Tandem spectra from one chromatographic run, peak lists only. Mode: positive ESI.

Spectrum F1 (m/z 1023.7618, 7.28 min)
**intense** 505.365, 523.376
**moderate** 1023.765
**faint** 445.342

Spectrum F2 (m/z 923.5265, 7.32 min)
**intense** 551.204, 923.526
**moderate** 595.196, 645.231
**faint** 148.905, 379.017, 379.057, 522.202, 525.224, 569.215, 601.241, 613.203, 627.224

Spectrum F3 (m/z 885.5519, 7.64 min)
**intense** 547.234, 607.254, 885.551
**moderate** 475.214, 579.260, 606.244
**faint** 69.071, 83.086, 85.102, 97.101, 109.101, 419.220, 447.219, 473.198, 474.205, 505.221, 519.241, 533.220, 534.222, 546.227, 578.246, 825.529, 853.861, 857.553

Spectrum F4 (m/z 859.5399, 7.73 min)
**intense** 503.245, 859.538
**moderate** 119.086
**faint** 86.906, 189.909, 209.909, 236.032, 378.958, 379.000, 379.045, 420.234, 428.257, 488.214, 565.244, 785.729

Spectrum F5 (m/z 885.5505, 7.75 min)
**intense** 547.233, 607.255, 885.551
**moderate** 825.529
**faint** 69.071, 131.932, 328.761, 391.796, 396.775, 433.239, 447.219, 459.218, 460.226, 461.233, 473.240, 474.203, 475.213, 505.226, 517.264, 519.239, 575.265, 579.255, 591.262, 606.249, 687.149, 687.270, 749.567, 857.563

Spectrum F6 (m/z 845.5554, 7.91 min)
**intense** 447.218, 461.234, 462.238, 845.555
**moderate** 378.974, 379.020, 548.277, 813.561
**faint** 121.868, 167.153, 433.241, 475.247, 489.257, 490.590, 517.261, 577.278, 683.639

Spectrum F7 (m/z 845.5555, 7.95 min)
**intense** 447.219, 461.234, 462.239, 845.557
**moderate** 535.268, 548.278, 813.557
**faint** 91.979, 434.247, 486.429, 517.261, 577.283, 595.649, 634.999

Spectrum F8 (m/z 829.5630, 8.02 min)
**intense** 829.563
**moderate** 461.234, 535.272
**faint** 95.086, 161.131, 342.277, 405.208, 420.234, 433.245, 434.246, 435.256, 447.217, 448.216, 460.230, 462.237, 473.237, 474.238, 489.266, 506.228, 507.278, 517.264, 533.256, 534.267, 536.280, 753.005, 801.567, 811.564, 814.535

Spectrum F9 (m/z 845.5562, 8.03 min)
**intense** 461.232, 517.260, 603.296, 845.557
**moderate** 447.219, 462.237
**faint** 316.151, 336.264, 373.984, 378.984, 379.028, 405.207, 433.239, 435.252, 448.221, 450.953, 473.233, 474.239, 489.268, 535.265, 602.287, 665.626, 813.558

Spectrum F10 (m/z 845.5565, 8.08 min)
**intense** 461.232, 517.260, 603.295, 845.559
**moderate** 433.239, 447.219, 462.237
**faint** 58.977, 77.037, 378.952, 378.995, 434.241, 456.079, 473.235, 474.240, 489.263, 518.272, 602.285, 607.687, 671.238, 813.552

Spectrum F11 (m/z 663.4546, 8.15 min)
**intense** 57.071, 327.079, 383.141, 439.204, 495.267, 607.393, 663.455
**moderate** 251.048, 551.330
**faint** 96.120, 147.117, 378.980, 379.022, 476.037, 498.116, 525.384, 561.266, 607.307

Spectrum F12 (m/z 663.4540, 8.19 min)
**intense** 57.071, 327.079, 383.142, 439.204, 495.267, 551.330, 607.392, 663.455
**faint** 147.117, 155.865, 194.127, 251.048, 281.163, 307.110, 327.038, 327.050, 637.023

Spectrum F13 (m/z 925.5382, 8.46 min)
**intense** 521.255, 799.546, 925.532
**moderate** 379.051, 477.263, 499.245, 515.237, 821.538
**faint** 101.894, 156.159, 157.898, 201.942, 379.011, 379.095, 443.221, 493.253, 503.247, 520.246, 571.230, 587.224, 701.329, 739.854, 759.473

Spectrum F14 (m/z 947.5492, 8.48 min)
**intense** 641.263, 669.256, 919.559, 947.547
**moderate** 463.211, 475.213, 519.242, 535.236, 536.244, 537.239, 553.246, 581.242, 582.249, 609.233, 623.253, 651.245, 929.538
**faint** 69.071, 449.197, 464.225, 465.232, 477.228, 481.224, 517.226, 521.229, 547.234, 554.252, 901.551

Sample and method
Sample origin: Ficus racemosa
Mass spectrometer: Q Exactive
Study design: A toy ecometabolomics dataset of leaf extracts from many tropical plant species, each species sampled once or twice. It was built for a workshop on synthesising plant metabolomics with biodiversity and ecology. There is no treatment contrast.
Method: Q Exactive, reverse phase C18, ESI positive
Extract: ethyl acetate (100%)
Material: leaves
Title: sdiv ecometabolomics toydataset
Keywords: ecometabolomics
